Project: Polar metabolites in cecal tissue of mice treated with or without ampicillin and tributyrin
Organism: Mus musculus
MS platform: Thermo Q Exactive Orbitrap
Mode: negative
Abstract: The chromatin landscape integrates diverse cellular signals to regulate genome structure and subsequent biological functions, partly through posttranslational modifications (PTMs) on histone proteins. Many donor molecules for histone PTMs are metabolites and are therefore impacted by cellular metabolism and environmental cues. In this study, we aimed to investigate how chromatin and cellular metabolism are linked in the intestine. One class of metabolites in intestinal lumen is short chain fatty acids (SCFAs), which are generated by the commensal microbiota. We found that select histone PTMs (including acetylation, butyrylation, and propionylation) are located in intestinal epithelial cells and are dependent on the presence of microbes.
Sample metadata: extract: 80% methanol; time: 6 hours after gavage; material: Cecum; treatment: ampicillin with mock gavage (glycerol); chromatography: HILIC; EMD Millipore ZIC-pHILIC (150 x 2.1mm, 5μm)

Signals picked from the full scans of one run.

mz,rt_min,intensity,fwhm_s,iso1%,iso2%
606.378,2.87,1.1e5,7,-,-
636.387,2.87,1.1e5,9,-,-
445.296,2.87,9.8e4,9,-,-
503.338,2.87,9.1e4,9,-,-
641.463,2.87,8.8e4,7,-,-
550.316,2.87,7.9e4,7,-,-
608.393,2.87,7.8e4,11,-,-
653.459,2.87,7.7e4,16,-,-
468.273,2.87,6.9e4,7,-,-
409.236,2.89,2.7e5,9,17,-
91.022,2.89,2.2e5,7,-,-
343.213,2.89,1.8e5,9,-,-
236.093,2.89,1.6e5,7,-,-
127.001,2.89,1.3e5,7,-,-
179.011,2.89,1.2e5,7,-,-
61.008,2.89,1.2e5,29,-,-
114.936,2.89,1.2e5,27,-,-
190.054,2.89,9.6e4,7,-,-
187.061,2.89,8.9e4,9,-,-
391.285,2.89,7.0e4,7,-,-
184.098,2.89,6.8e4,5,-,-
241.084,2.89,6.5e4,7,-,-
143.035,2.89,6.5e4,27,-,-
203.093,2.89,6.3e4,9,-,-
245.103,2.89,6.0e4,9,-,-
199.061,2.89,6.0e4,12,-,-
262.644,2.89,5.8e4,7,-,-
226.108,2.89,4.9e4,9,-,-
233.103,2.89,4.4e4,9,-,-
125.024,2.89,3.7e4,18,-,-
223.109,2.89,3.6e4,11,-,-
231.087,2.89,3.6e4,11,-,-
97.030,2.89,3.3e4,38,-,-
124.040,2.89,3.3e4,47,-,-
554.283,2.90,2.5e5,7,-,-
520.267,2.90,2.1e5,7,-,-
544.268,2.90,2.0e5,5,-,-
517.228,2.90,1.5e5,9,-,-
594.342,2.90,1.3e5,7,-,-
580.361,2.90,1.2e5,9,-,-
690.329,2.90,1.2e5,9,-,-
447.312,2.90,1.0e5,14,-,-
576.332,2.90,8.4e4,9,-,-
622.336,2.90,8.1e4,7,-,-
609.399,2.90,8.0e4,5,-,-
536.300,2.90,6.1e4,9,-,-
72.995,2.92,1.8e5,11,-,-
116.934,2.92,5.6e4,27,-,-
342.088,2.92,4.2e4,9,-,-
119.035,2.92,4.0e4,16,-,-
775.598,2.93,9.0e4,9,-,-
645.451,2.93,5.4e4,26,-,-
102.056,2.95,2.4e5,21,-,-
122.036,2.95,1.0e5,23,-,-
186.113,2.95,5.0e4,23,-,-
117.056,2.95,3.8e4,31,-,-
123.020,2.95,3.7e4,24,-,-
697.481,2.96,1.2e5,115,-,-
753.563,2.96,6.6e4,83,-,-
696.470,2.96,4.8e4,48,-,-
807.588,2.96,4.1e4,72,-,-
610.445,2.96,3.8e4,5,-,-
789.583,2.96,3.7e4,77,-,-
817.503,2.96,3.5e4,55,-,-
97.041,2.98,1.6e5,42,-,-
93.009,2.98,8.6e4,11,-,-
172.063,2.98,6.4e4,16,-,-
96.970,2.98,6.3e4,49,-,-
170.082,2.98,6.2e4,23,-,-
156.067,2.98,5.7e4,27,-,-
111.009,2.98,5.5e4,104,-,-
94.041,2.98,4.5e4,15,-,-
84.020,2.98,3.7e4,13,-,-
716.524,2.99,1.2e5,114,-,-
674.485,2.99,7.3e4,35,-,-
866.507,2.99,4.9e4,64,-,-
810.565,2.99,3.5e4,68,-,-
522.393,2.99,3.3e4,11,-,-
134.895,3.01,1.6e5,22,-,-
61.008,3.01,1.3e5,9,-,-
126.031,3.01,9.2e4,140,-,-
84.991,3.01,7.0e4,40,-,-
136.892,3.01,5.5e4,20,-,-
146.046,3.01,3.6e4,22,-,-
147.030,3.01,3.5e4,11,-,-
769.557,3.02,3.6e4,72,-,-
606.409,3.02,3.3e4,26,-,-
128.035,3.04,2.1e5,16,-,-
60.977,3.04,1.2e5,25,-,-
135.971,3.04,1.2e5,31,-,-
117.929,3.04,4.7e4,33,-,-
447.134,3.05,7.3e4,26,-,-
778.574,3.05,6.2e4,68,-,-
729.563,3.05,4.3e4,62,33,-
116.929,3.07,3.6e5,72,-,-
169.098,3.07,2.1e5,31,11,-
122.036,3.07,1.0e5,13,-,-
177.078,3.07,5.3e4,9,-,-
191.057,3.07,3.8e4,15,-,-
60.931,3.07,3.6e4,7,-,-
108.996,3.07,3.5e4,33,-,-
200.094,3.07,3.4e4,7,-,-
727.550,3.08,9.4e4,114,-,-
91.030,3.11,2.6e5,27,-,-
72.995,3.11,1.8e5,9,-,-
189.078,3.11,4.5e4,16,-,-
190.073,3.11,3.7e4,7,-,-
455.191,3.11,4.1e4,40,-,-
780.591,3.14,3.4e4,64,49,-
102.056,3.17,2.4e5,13,-,-
128.010,3.20,3.2e5,27,6,-
170.021,3.20,1.9e5,33,-,-
61.008,3.20,1.5e5,9,-,-
77.013,3.23,1.3e5,40,-,-
103.040,3.23,4.2e4,45,-,-
60.962,3.23,3.5e4,24,-,-
775.546,3.26,8.7e4,90,-,-
61.009,3.29,1.3e5,6,-,-
93.009,3.29,5.3e4,6,-,-
60.931,3.29,4.3e4,18,-,-
61.024,3.29,3.9e4,40,-,-
152.047,3.29,3.8e4,49,-,-
84.020,3.29,3.3e4,11,-,-
76.012,3.32,3.4e5,40,-,-
363.018,3.32,4.0e4,17,-,-
160.052,3.32,3.8e4,11,-,-
739.512,3.32,1.2e5,70,-,-
121.030,3.35,1.3e5,50,-,-
56.996,3.35,5.3e4,103,-,-
76.970,3.35,3.5e4,79,-,-
763.512,3.36,1.1e5,66,-,-
851.564,3.36,6.3e4,77,-,-
712.492,3.36,4.5e4,59,41,-
102.056,3.38,2.7e5,277,-,-
153.019,3.38,9.5e4,13,-,-
87.003,3.38,4.6e4,15,-,-
137.083,3.38,3.6e4,63,-,-
756.555,3.39,5.8e4,114,-,-
61.008,3.41,1.4e5,11,-,-
93.009,3.41,3.7e4,7,-,-
555.273,3.42,1.5e5,28,33,-
812.581,3.42,3.4e4,70,-,-
843.559,3.45,1.3e5,61,-,-
466.307,3.45,8.0e4,108,-,-
717.528,3.45,5.4e4,75,-,-
872.600,3.45,4.0e4,55,-,-
794.568,3.45,3.4e4,81,-,-
103.999,3.47,5.1e4,62,-,-
162.078,3.47,3.8e4,9,-,-
105.989,3.47,3.3e4,15,-,-
471.332,3.48,6.6e4,26,33,-
114.936,3.50,6.3e4,24,-,-
741.527,3.51,1.4e5,112,-,-
621.401,3.51,1.4e5,33,-,-
866.555,3.51,6.8e4,72,-,-
509.289,3.51,6.4e4,29,28,-
840.539,3.51,5.4e4,66,-,-
869.575,3.51,3.4e4,40,-,-
60.979,3.53,4.9e4,6,-,-
715.512,3.54,9.1e4,79,-,-
793.543,3.54,5.8e4,75,-,-
672.498,3.54,3.9e4,70,-,-
61.008,3.56,1.4e5,9,-,-
128.072,3.56,4.3e4,79,-,-
868.572,3.57,7.8e4,77,-,-
871.591,3.57,7.1e4,53,-,-
622.404,3.57,5.0e4,33,-,-
699.519,3.57,4.3e4,48,-,-
72.996,3.59,1.9e5,9,-,-
122.036,3.59,8.5e4,11,-,-
202.054,3.59,3.6e4,20,-,-
60.931,3.59,3.6e4,11,-,-
91.030,3.63,2.9e5,24,-,-
59.014,3.63,2.0e5,86,-,-
139.051,3.63,3.6e4,46,-,-
507.273,3.63,7.8e4,28,31,-
495.278,3.63,3.9e4,28,-,-
61.008,3.66,1.4e5,9,-,-
60.978,3.66,1.2e5,6,-,-
856.604,3.66,7.3e4,112,-,-
72.996,3.69,1.7e5,9,-,-
199.043,3.69,7.0e4,15,-,-
211.083,3.69,3.8e4,52,-,-
176.998,3.69,3.7e4,37,-,-
483.273,3.69,1.1e5,26,-,-
60.977,3.75,1.4e5,9,-,-
242.013,3.75,4.0e4,13,-,-
60.962,3.75,3.6e4,33,-,-
484.276,3.75,3.4e4,26,-,-
144.992,3.78,6.5e4,103,-,-
72.996,3.81,1.9e5,20,-,-
69.009,3.81,1.6e5,33,-,-
98.036,3.81,6.4e4,40,-,-
60.977,3.84,1.4e5,15,-,-
129.092,3.87,1.1e5,42,-,-
152.046,3.87,5.2e4,17,-,-
131.036,3.90,3.7e5,11,-,-
130.041,3.90,3.6e5,11,-,-
147.068,3.90,2.9e5,15,-,-
82.030,3.90,2.8e5,44,-,-
159.068,3.90,2.7e5,15,-,-
157.052,3.90,2.7e5,11,10,-
171.068,3.90,2.5e5,15,-,-
108.057,3.90,2.4e5,11,-,-
163.062,3.90,2.3e5,13,-,-
122.036,3.90,2.2e5,17,-,-
186.078,3.90,2.1e5,11,-,-
172.063,3.90,2.0e5,7,-,-
90.010,3.90,1.8e5,7,-,-
173.083,3.90,1.6e5,15,-,-
146.072,3.90,1.5e5,15,-,-
198.078,3.90,1.3e5,11,-,-
93.009,3.90,1.2e5,9,-,-
177.078,3.90,1.1e5,11,-,-
175.062,3.90,1.1e5,17,-,-
161.083,3.90,1.1e5,15,-,-
213.089,3.90,1.1e5,7,-,-
116.025,3.90,1.1e5,15,-,-
104.026,3.90,1.1e5,15,-,-
174.078,3.90,9.7e4,7,-,-
162.067,3.90,9.7e4,15,-,-
162.078,3.90,9.4e4,7,-,-
189.078,3.90,9.2e4,11,-,-
158.047,3.90,8.6e4,7,-,-
185.083,3.90,8.0e4,7,-,-
117.021,3.90,7.4e4,7,-,-
94.041,3.90,7.3e4,18,-,-
160.063,3.90,7.2e4,11,-,-
184.063,3.90,7.2e4,11,-,-
148.063,3.90,6.8e4,11,-,-
164.046,3.90,6.6e4,18,-,-
225.089,3.90,6.6e4,11,-,-
190.073,3.90,6.6e4,13,-,-
158.072,3.90,6.4e4,7,-,-
160.052,3.90,6.1e4,11,-,-
191.057,3.90,5.8e4,24,-,-
89.015,3.90,5.7e4,7,-,-
188.094,3.90,5.4e4,15,-,-
202.073,3.90,5.3e4,15,-,-
119.036,3.90,5.3e4,11,-,-
134.060,3.90,5.1e4,11,-,-
135.056,3.90,5.1e4,17,-,-
147.031,3.90,5.0e4,6,-,-
151.062,3.90,4.8e4,13,-,-
164.083,3.90,4.6e4,11,-,-
109.052,3.90,4.6e4,6,-,-
137.047,3.90,4.4e4,7,-,-
210.078,3.90,3.9e4,15,-,-
203.094,3.90,3.8e4,9,-,-
212.094,3.90,3.8e4,17,-,-
111.056,3.90,3.8e4,18,-,-
216.089,3.90,3.8e4,15,-,-
204.089,3.90,3.7e4,7,-,-
188.058,3.90,3.7e4,11,-,-
189.089,3.90,3.7e4,7,-,-
123.031,3.90,3.5e4,20,-,-
132.020,3.90,3.4e4,18,-,-
235.121,3.93,5.3e4,90,-,-
871.572,3.94,6.9e4,28,-,-
867.540,3.94,5.4e4,26,29,-
363.018,3.96,1.9e5,20,21,-
172.991,3.96,1.7e5,13,-,-
61.008,3.96,1.1e5,6,-,-
206.997,3.96,4.0e4,13,-,-
258.117,3.96,3.9e4,17,-,-
66.010,3.99,1.7e5,31,-,-
314.034,3.99,3.9e4,13,-,-
221.082,3.99,3.7e4,18,-,-
253.108,3.99,3.7e4,11,-,-
869.554,4.00,1.3e5,28,34,-
843.540,4.00,9.8e4,24,-,-
538.321,4.00,7.0e4,31,-,-
61.008,4.03,1.3e5,7,-,-
155.071,4.03,7.4e4,17,-,-
187.098,4.03,6.8e4,15,-,-
95.986,4.03,4.9e4,94,-,-
169.087,4.03,4.5e4,11,-,-
196.025,4.06,1.2e5,11,-,-
159.103,4.06,3.7e4,15,-,-
72.997,4.09,1.6e5,7,-,-
270.117,4.09,1.5e5,20,24,-
188.002,4.09,5.9e4,15,-,-
111.009,4.09,5.9e4,11,-,-
841.524,4.09,3.3e4,17,-,-
91.022,4.12,6.8e4,215,-,-
129.019,4.12,4.0e4,94,-,-
199.061,4.12,3.8e4,17,-,-
60.962,4.12,3.3e4,15,-,-
494.258,4.12,3.8e4,29,33,-
338.197,4.15,3.3e4,86,-,-
336.006,4.18,4.8e4,20,-,-
101.036,4.18,4.4e4,42,-,-
175.098,4.18,3.7e4,15,-,-
871.534,4.21,1.1e5,35,52,-
61.008,4.24,1.3e5,9,-,-
60.979,4.24,5.7e4,9,-,-
123.902,4.24,5.2e4,15,-,-
856.507,4.25,3.3e5,39,-,-
869.518,4.25,3.9e4,31,-,-
637.396,4.25,3.6e4,41,-,-
116.907,4.27,9.1e4,6,-,-
118.904,4.27,7.0e4,6,-,-
60.931,4.27,3.5e4,15,-,-
116.934,4.30,2.9e5,17,-,-
196.011,4.30,6.2e4,11,-,-
60.977,4.33,1.3e5,24,-,-
213.964,4.33,7.9e4,13,-,-
140.047,4.33,5.4e4,20,-,-
297.134,4.33,4.2e4,35,-,-
60.962,4.33,3.6e4,51,-,-
105.960,4.33,3.4e4,88,-,-
115.076,4.36,3.5e5,46,-,-
72.996,4.36,2.3e5,11,-,-
188.986,4.36,7.6e4,11,-,-
832.510,4.37,2.0e5,39,-,-
847.534,4.37,1.2e5,37,59,-
697.293,4.37,4.4e4,85,-,-
239.997,4.39,2.9e5,13,11,-
164.891,4.39,1.2e5,11,-,-
115.015,4.39,5.3e4,18,-,-
112.999,4.39,3.5e4,28,-,-
809.515,4.40,1.1e5,35,-,-
159.068,4.42,3.8e5,9,-,-
136.052,4.42,3.7e5,15,-,-
160.897,4.42,3.6e5,11,-,-
124.052,4.42,3.5e5,11,-,-
96.057,4.42,3.5e5,9,-,-
171.068,4.42,3.4e5,9,-,-
123.056,4.42,3.4e5,17,-,-
162.894,4.42,3.3e5,11,-,-
157.052,4.42,3.3e5,9,-,-
148.052,4.42,3.3e5,13,-,-
122.036,4.42,3.2e5,7,-,-
163.062,4.42,3.2e5,11,-,-
95.025,4.42,3.0e5,20,-,-
138.067,4.42,2.9e5,15,-,-
186.078,4.42,2.8e5,11,-,-
150.067,4.42,2.8e5,13,-,-
108.057,4.42,2.8e5,9,-,-
90.010,4.42,2.7e5,9,-,-
105.046,4.42,2.6e5,18,-,-
81.046,4.42,2.4e5,13,-,-
108.020,4.42,2.2e5,20,-,-
134.072,4.42,2.1e5,20,11,-
67.030,4.42,2.1e5,7,-,-
86.025,4.42,2.0e5,109,-,-
144.057,4.42,1.9e5,9,-,-
149.047,4.42,1.8e5,15,-,-
173.083,4.42,1.7e5,18,-,-
116.025,4.42,1.7e5,9,-,-
94.041,4.42,1.7e5,7,-,-
135.068,4.42,1.7e5,9,-,-
93.009,4.42,1.7e5,13,-,-
104.026,4.42,1.7e5,9,-,-
175.062,4.42,1.6e5,9,-,-
213.089,4.42,1.5e5,7,-,-
80.025,4.42,1.5e5,7,-,-
146.072,4.42,1.5e5,13,-,-
98.036,4.42,1.4e5,18,-,-
161.083,4.42,1.4e5,11,-,-
158.047,4.42,1.4e5,9,-,-
198.078,4.42,1.4e5,9,-,-
177.078,4.42,1.3e5,11,-,-
97.041,4.42,1.3e5,20,-,-
162.067,4.42,1.3e5,11,-,-
123.068,4.42,1.3e5,6,-,-
174.078,4.42,1.2e5,7,-,-
162.078,4.42,1.2e5,13,-,-
94.005,4.42,9.9e4,22,-,-
119.061,4.42,9.8e4,13,-,-
84.020,4.42,9.8e4,20,-,-
184.063,4.42,9.6e4,9,-,-
190.073,4.42,9.6e4,9,-,-
89.015,4.42,9.4e4,7,-,-
225.089,4.42,9.4e4,9,-,-
160.052,4.42,9.4e4,9,-,-
189.078,4.42,9.0e4,9,-,-
212.094,4.42,8.8e4,7,-,-
158.072,4.42,8.8e4,7,-,-
119.036,4.42,8.1e4,7,-,-
101.036,4.42,7.9e4,35,-,-
191.057,4.42,7.8e4,15,-,-
152.046,4.42,7.7e4,11,-,-
202.073,4.42,7.3e4,7,-,-
166.062,4.42,7.2e4,17,-,-
137.047,4.42,6.9e4,9,-,-
127.051,4.42,6.7e4,22,-,-
138.031,4.42,6.7e4,22,-,-
146.047,4.42,6.0e4,9,-,-
122.898,4.42,6.0e4,11,-,-
187.074,4.42,5.7e4,9,-,-
143.036,4.42,5.6e4,9,-,-
111.009,4.42,5.5e4,29,-,-
119.025,4.42,5.5e4,17,-,-
142.041,4.42,5.4e4,9,-,-
85.004,4.42,5.2e4,31,-,-
188.058,4.42,5.1e4,11,-,-
111.056,4.42,5.0e4,15,-,-
64.019,4.42,4.8e4,9,-,-
100.041,4.42,4.6e4,85,-,-
